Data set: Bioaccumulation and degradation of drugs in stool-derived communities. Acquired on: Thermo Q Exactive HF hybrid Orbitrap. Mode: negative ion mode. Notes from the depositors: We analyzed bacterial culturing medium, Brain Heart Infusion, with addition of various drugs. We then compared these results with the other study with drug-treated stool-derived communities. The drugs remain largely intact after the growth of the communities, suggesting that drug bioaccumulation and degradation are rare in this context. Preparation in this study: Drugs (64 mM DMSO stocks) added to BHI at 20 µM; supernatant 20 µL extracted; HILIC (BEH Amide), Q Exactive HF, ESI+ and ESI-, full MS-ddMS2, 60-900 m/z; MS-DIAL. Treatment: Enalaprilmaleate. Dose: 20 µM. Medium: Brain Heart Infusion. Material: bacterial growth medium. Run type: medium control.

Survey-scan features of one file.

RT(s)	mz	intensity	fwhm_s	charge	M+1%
33	255.932	6.3e5	7	1	14
33	242.013	4.9e5	4	-	-
33	330.135	4.2e5	2	-	-
33	126.019	3.8e5	2	-	-
33	115.350	3.1e5	5	-	-
33	114.657	3.0e5	5	3	35
33	167.034	2.5e5	7	-	-
33	170.938	1.4e5	4	-	-
34	118.058	8.1e5	2	-	-
34	214.928	5.7e5	4	-	-
34	250.108	3.7e5	6	-	-
34	285.182	3.5e5	7	-	-
34	421.187	3.3e5	2	-	-
34	284.934	2.7e5	3	-	-
34	309.125	1.9e5	3	-	-
34	95.024	7.8e5	4	-	-
34	204.899	2.8e5	5	-	-
34	268.971	1.6e5	3	-	-
35	275.140	3.7e5	5	-	-
35	153.030	3.2e5	3	-	-
35	185.043	2.0e5	5	-	-
35	128.959	1.5e5	21	-	-
35	216.980	3.3e5	5	-	-
35	205.073	2.7e5	5	-	-
35	182.009	2.5e5	6	-	-
35	513.186	1.9e5	3	-	-
35	241.156	1.8e5	7	-	-
35	457.120	1.3e5	3	-	-
35	114.998	1.2e6	5	-	-
35	114.995	5.7e5	3	-	-
35	71.024	3.7e5	3	-	-
35	317.172	1.8e5	7	-	-
36	82.953	1.4e6	5	-	-
36	218.085	1.1e6	6	1	12
36	115.008	8.3e5	6	-	-
36	260.970	6.8e5	3	-	-
36	199.072	2.7e5	3	-	-
36	249.153	2.2e5	5	-	-
36	207.051	2.1e5	5	-	-
36	123.019	2.0e5	4	-	-
36	279.108	1.3e5	2	-	-
36	228.070	1.3e5	6	-	-
36	142.032	6.5e5	3	-	-
36	229.033	5.9e5	3	-	-
36	443.180	2.9e5	8	-	-
36	323.098	2.8e5	2	-	-
36	244.028	1.7e5	3	-	-
36	147.044	1.7e5	5	-	-
36	108.045	1.6e5	8	-	-
36	211.942	1.5e5	6	-	-
37	305.114	1.3e6	6	1	20
37	382.199	1.1e6	7	1	19
37	186.023	6.7e5	4	-	-
37	257.114	5.2e5	10	-	-
37	220.098	4.5e5	3	-	-
37	78.985	3.0e5	5	-	-
37	295.085	2.3e5	3	-	-
37	635.310	1.6e5	5	-	-
37	214.108	1.3e5	9	-	-
37	228.033	4.4e5	8	-	-
37	202.964	3.6e5	3	-	-
37	198.077	2.6e5	9	-	-
37	128.071	2.5e5	9	-	-
37	171.027	2.4e5	3	-	-
37	202.072	2.3e5	11	-	-
37	451.293	2.2e5	3	-	-
37	245.096	1.5e5	3	-	-
37	373.161	1.4e5	5	-	-
37	339.156	1.4e5	7	-	-
37	271.167	5.6e5	9	1	15
37	295.130	1.7e5	7	-	-
37	216.124	1.7e5	9	-	-
37	199.981	1.4e5	5	-	-
37	331.178	1.4e5	8	-	-
38	303.156	3.2e5	5	-	-
38	212.038	2.4e5	5	-	-
38	521.123	2.2e5	6	-	-
38	283.166	1.6e5	8	-	-
38	240.086	1.4e5	4	-	-
38	264.018	1.3e5	7	-	-
38	139.051	8.7e5	4	1	9
38	125.024	3.9e5	4	-	-
38	206.997	2.8e5	4	-	-
38	288.109	2.3e5	3	-	-
38	293.097	2.0e5	6	-	-
38	445.194	1.4e5	3	-	-
39	144.045	7.2e5	5	-	-
39	349.137	2.8e5	3	-	-
39	320.146	1.2e6	3	1	13
39	257.151	9.3e5	5	1	12
39	334.162	4.9e5	4	-	-
39	178.965	3.7e5	3	-	-
39	235.093	2.7e5	3	-	-
39	394.141	1.9e5	3	-	-
39	139.039	1.8e5	7	-	-
39	93.798	1.7e5	8	-	-
39	286.091	1.4e5	3	-	-
39	93.800	1.4e5	8	-	-
40	112.953	7.9e5	5	-	-
40	366.152	3.9e5	6	-	-
40	180.981	3.4e5	8	-	-
40	194.988	1.6e5	22	-	-
40	254.103	1.5e5	8	-	-
40	223.109	1.4e5	4	-	-
40	404.105	1.4e5	7	-	-
40	131.034	1.2e6	3	-	-
40	145.050	8.9e5	3	-	-
40	460.171	5.5e5	4	1	26
40	306.131	4.5e5	6	-	-
40	489.186	2.5e5	4	-	-
40	263.850	2.0e5	5	-	-
40	180.030	1.8e5	9	-	-
40	334.126	1.5e5	4	-	-
40	95.934	1.3e5	6	-	-
40	82.953	1.0e6	2	-	-
40	248.922	9.2e5	6	-	-
40	290.869	4.4e5	4	-	-
40	555.104	3.1e5	4	-	-
40	244.119	2.1e5	5	-	-
40	364.173	1.7e5	4	-	-
40	111.957	1.3e5	5	-	-
41	124.040	1.2e6	6	1	9
41	320.110	4.3e5	6	-	-
41	141.055	2.1e5	3	-	-
41	315.099	1.6e5	8	-	-
41	149.027	9.2e5	6	-	-
41	114.055	9.1e5	8	-	-
41	102.985	6.0e5	4	-	-
41	264.088	5.3e5	6	-	-
41	207.918	4.3e5	6	-	-
41	212.884	4.0e5	5	-	-
41	195.935	3.4e5	5	-	-
41	204.070	2.3e5	7	-	-
41	121.076	2.2e5	3	-	-
41	140.071	1.3e5	8	-	-
42	168.886	6.1e5	6	-	-
42	232.028	4.2e5	6	-	-
42	224.909	3.9e5	5	-	-
42	221.078	3.8e5	4	-	-
42	349.116	2.4e5	5	-	-
42	195.953	2.1e5	5	-	-
42	162.939	2.0e5	5	-	-
42	186.897	2.0e5	5	-	-
42	368.147	1.7e5	5	-	-
42	184.007	1.7e5	8	-	-
42	213.916	1.6e5	4	-	-
42	292.896	1.5e5	4	-	-
42	141.867	1.5e5	6	-	-
42	431.215	1.4e5	6	-	-
42	240.902	1.3e5	5	-	-
42	195.906	1.2e6	4	-	-
42	239.067	1.1e6	2	1	12
42	239.904	7.1e5	4	-	-
42	130.050	3.7e5	2	-	-
42	337.993	3.4e5	4	-	-
42	153.019	2.9e5	4	-	-
42	388.137	2.2e5	6	-	-
42	163.928	1.6e5	5	-	-
42	272.076	1.5e5	5	-	-
42	255.822	1.4e5	6	-	-
43	411.131	3.0e5	7	-	-
43	122.893	2.1e5	6	-	-
43	170.884	2.1e5	5	-	-
43	103.919	1.9e5	5	-	-
43	191.855	1.7e5	6	-	-
43	362.157	1.7e5	6	-	-
43	245.895	1.6e5	3	-	-
43	343.126	1.5e5	3	-	-
43	351.918	1.4e5	3	-	-
43	101.024	9.4e5	1	-	-
43	265.104	8.6e5	6	1	10
43	189.858	7.8e5	7	-	-
43	168.041	4.2e5	2	-	-
43	272.093	3.0e5	11	-	-
43	269.078	3.0e5	5	-	-
43	243.898	2.6e5	3	-	-
43	227.140	2.4e5	9	-	-
43	278.068	2.2e5	5	-	-
43	126.055	2.2e5	6	-	-
43	63.992	1.6e5	6	-	-
43	352.119	1.5e5	7	-	-
43	255.062	1.5e5	6	-	-
43	290.009	1.4e5	4	-	-
43	253.047	1.3e5	6	-	-
43	68.995	1.4e6	14	-	-
43	187.861	1.2e6	7	-	-
43	190.050	5.4e5	8	-	-
43	125.035	5.2e5	2	-	-
43	102.055	1.8e5	3	-	-
43	256.065	1.8e5	6	-	-
43	257.819	1.6e5	3	-	-
43	100.076	1.4e5	3	-	-
43	349.902	1.4e5	2	-	-
44	187.042	1.5e6	2	1	7
44	188.949	1.0e6	3	-	-
44	128.017	8.1e5	6	-	-
44	175.061	6.3e5	6	-	-
44	157.011	4.4e5	3	-	-
44	186.045	3.3e5	2	-	-
44	292.115	3.0e5	3	-	-
44	144.959	2.9e5	3	-	-
44	405.199	2.2e5	6	-	-
44	232.975	1.8e5	2	-	-
44	291.200	1.7e5	7	-	-
44	243.060	1.5e5	4	-	-
44	216.056	6.1e5	3	-	-
44	209.066	4.2e5	3	-	-
44	332.126	2.4e5	8	-	-
44	280.130	2.0e5	5	-	-
44	179.001	1.9e5	8	-	-
44	257.006	1.5e5	18	-	-
44	368.219	1.5e5	11	-	-
44	417.199	1.3e5	6	-	-
45	218.013	9.6e5	3	-	-
45	175.097	4.9e5	3	-	-
45	320.074	2.7e5	4	-	-
45	112.040	2.5e5	4	-	-
45	277.184	2.2e5	5	-	-
45	305.216	1.6e5	5	-	-
45	197.093	1.6e5	7	-	-
45	299.089	1.4e5	4	-	-
45	83.013	1.4e5	3	-	-
45	254.013	1.4e5	3	-	-
45	205.029	1.3e5	8	-	-
45	250.072	8.3e5	4	1	11
45	527.252	4.8e5	4	1	33
45	184.097	4.4e5	4	-	-
45	286.120	3.1e5	5	-	-
45	268.060	2.9e5	3	-	-
45	342.172	2.5e5	3	-	-
45	249.098	2.2e5	3	-	-
45	170.045	2.2e5	6	-	-
45	385.188	2.0e5	4	-	-
45	157.008	1.6e5	3	-	-
45	333.029	1.4e5	5	-	-
45	213.088	1.3e5	8	-	-
46	119.034	1.4e6	4	-	-
46	94.994	1.1e6	6	-	-
46	246.067	6.4e5	3	-	-
46	155.011	4.2e5	3	-	-
46	253.119	1.5e5	6	-	-
46	99.008	1.5e5	10	-	-
46	233.028	1.3e5	3	-	-
46	319.039	1.3e5	12	-	-
46	290.034	4.1e5	3	-	-
46	243.099	4.0e5	9	-	-
46	303.125	3.5e5	3	-	-
46	152.035	3.1e5	5	-	-
46	147.026	3.1e5	4	-	-
46	127.000	2.9e5	8	-	-
46	269.151	2.8e5	7	-	-
46	190.017	2.6e5	7	-	-
46	159.007	2.5e5	7	-	-
46	289.141	2.5e5	3	-	-
46	145.031	1.9e5	5	-	-
46	180.066	1.1e6	23	-	-
46	250.109	8.7e5	4	1	15
46	245.093	6.5e5	3	1	18
46	138.055	4.1e5	11	-	-
46	216.930	4.1e5	3	-	-
46	386.198	2.3e5	3	-	-
46	162.839	2.0e5	8	-	-
46	321.018	1.7e5	17	-	-
46	289.074	1.5e5	2	-	-
46	317.078	1.4e5	3	-	-
46	348.170	1.4e5	4	-	-
46	345.135	1.3e5	5	-	-
46	199.109	1.3e5	6	-	-
46	317.007	1.3e5	8	-	-
47	87.044	8.1e5	3	-	-
47	173.056	2.7e5	2	-	-
47	230.960	2.2e5	2	-	-
47	183.123	1.6e5	4	-	-
47	411.103	4.2e5	3	-	-
47	358.167	2.3e5	3	-	-
47	160.841	1.9e5	8	-	-
47	213.124	1.8e5	5	-	-
48	253.002	1.4e6	3	-	-
48	153.041	6.3e5	3	-	-
48	237.041	3.1e5	4	-	-
48	317.126	3.1e5	3	-	-
48	303.083	2.6e5	7	-	-
48	214.072	2.1e5	5	-	-
48	241.029	1.9e5	5	-	-
48	309.101	1.3e6	4	1	17
48	84.950	9.9e5	8	-	-
48	376.157	9.3e5	4	1	20
48	329.013	8.1e5	5	1	16
48	255.135	6.7e5	5	-	-
48	251.070	6.6e5	6	-	-
48	201.088	6.6e5	5	-	-
48	219.059	6.6e5	3	1	19
48	232.119	6.3e5	2	-	-
48	389.154	6.3e5	5	-	-
48	208.061	4.7e5	5	-	-
48	189.040	4.5e5	5	-	-
48	187.941	4.2e5	13	-	-
48	156.030	4.2e5	2	-	-
48	325.141	3.7e5	7	-	-
48	248.060	3.7e5	5	-	-
48	233.013	3.6e5	5	-	-
48	195.077	3.5e5	5	-	-
48	496.283	3.0e5	3	-	-
48	246.078	2.7e5	6	-	-
48	297.075	2.5e5	5	-	-
48	169.017	2.2e5	4	-	-
48	184.041	2.0e5	3	-	-
48	240.088	2.0e5	4	-	-
48	293.055	1.7e5	4	-	-
48	80.964	1.7e5	2	-	-
48	208.994	1.7e5	2	-	-
48	439.257	1.6e5	10	-	-
48	394.199	1.6e5	5	-	-
48	415.168	1.5e5	2	-	-
48	285.182	1.4e5	7	-	-
48	315.156	1.4e5	6	-	-
48	213.022	1.4e5	7	-	-
48	188.002	1.3e5	4	-	-
48	362.141	4.9e5	2	1	24
48	366.166	4.1e5	2	-	-
48	283.007	3.7e5	5	-	-
48	184.080	3.3e5	5	-	-
48	467.097	2.8e5	4	-	-
48	266.115	2.6e5	4	-	-
48	370.016	2.5e5	3	-	-
48	154.050	2.4e5	5	-	-
48	427.225	2.3e5	4	-	-
48	260.078	2.3e5	5	-	-
48	441.168	2.1e5	3	-	-
48	187.061	2.1e5	5	-	-
48	157.050	2.1e5	3	-	-
48	372.182	2.1e5	3	-	-
48	179.038	2.0e5	4	-	-
48	285.146	1.6e5	8	-	-
48	272.114	1.4e5	6	-	-
48	241.041	1.3e5	4	-	-
48	376.064	1.3e5	2	-	-
49	480.172	1.2e6	3	1	29
49	197.056	3.5e5	3	-	-
49	420.182	2.9e5	4	-	-
49	491.251	2.7e5	3	-	-
49	509.209	2.6e5	4	-	-
49	184.079	2.1e5	5	-	-
49	179.034	2.0e5	3	-	-
49	354.082	2.0e5	2	-	-
49	281.115	1.8e5	5	-	-
49	152.071	1.3e5	8	-	-
49	151.006	9.5e5	5	-	-
49	374.144	8.2e5	5	1	25
49	331.156	6.8e5	3	-	-
49	243.135	6.7e5	6	1	25
49	295.110	5.8e5	3	1	24
49	328.157	3.9e5	3	-	-
49	410.210	3.8e5	3	-	-
49	227.089	3.2e5	5	-	-
49	257.078	3.2e5	5	-	-
49	324.010	3.1e5	4	-	-
49	413.209	2.4e5	3	-	-
49	316.120	2.0e5	4	-	-
49	355.020	1.5e5	15	-	-
49	133.991	1.4e5	7	-	-
49	289.121	1.3e5	16	-	-
49	108.045	1.3e5	7	-	-
50	216.088	1.3e6	8	1	13
50	231.077	9.9e5	6	-	-
50	301.141	9.9e5	5	1	21
50	112.016	6.9e5	3	-	-
50	424.225	4.0e5	3	-	-
50	246.991	3.5e5	3	-	-
50	256.950	2.9e5	4	-	-
50	232.028	2.6e5	4	-	-
50	171.029	2.6e5	6	-	-
50	315.922	2.4e5	6	-	-
50	196.097	2.2e5	5	-	-
50	228.088	1.9e5	9	-	-
50	172.991	1.9e5	3	-	-
50	183.780	1.8e5	5	-	-
50	239.104	1.7e5	5	-	-
50	181.061	1.6e5	4	-	-
50	182.388	1.6e5	5	-	-
50	134.864	1.5e5	8	-	-
50	154.087	1.5e5	5	-	-
50	94.029	1.3e5	6	-	-
50	154.014	1.3e5	8	-	-
50	299.016	1.3e5	19	-	-
50	229.119	1.4e6	8	1	11
50	342.204	1.1e6	6	1	25
50	425.173	7.2e5	3	1	20
50	210.016	5.5e5	11	-	-
50	194.045	5.4e5	5	-	-
50	173.062	4.5e5	5	-	-
50	148.043	3.2e5	9	-	-
50	102.019	3.1e5	5	-	-
50	456.194	2.5e5	2	-	-
50	226.018	2.5e5	10	-	-
50	168.066	2.2e5	7	-	-
50	80.964	2.1e5	3	-	-
50	229.083	2.1e5	5	-	-
50	290.107	2.1e5	5	-	-
50	72.774	2.0e5	3	-	-
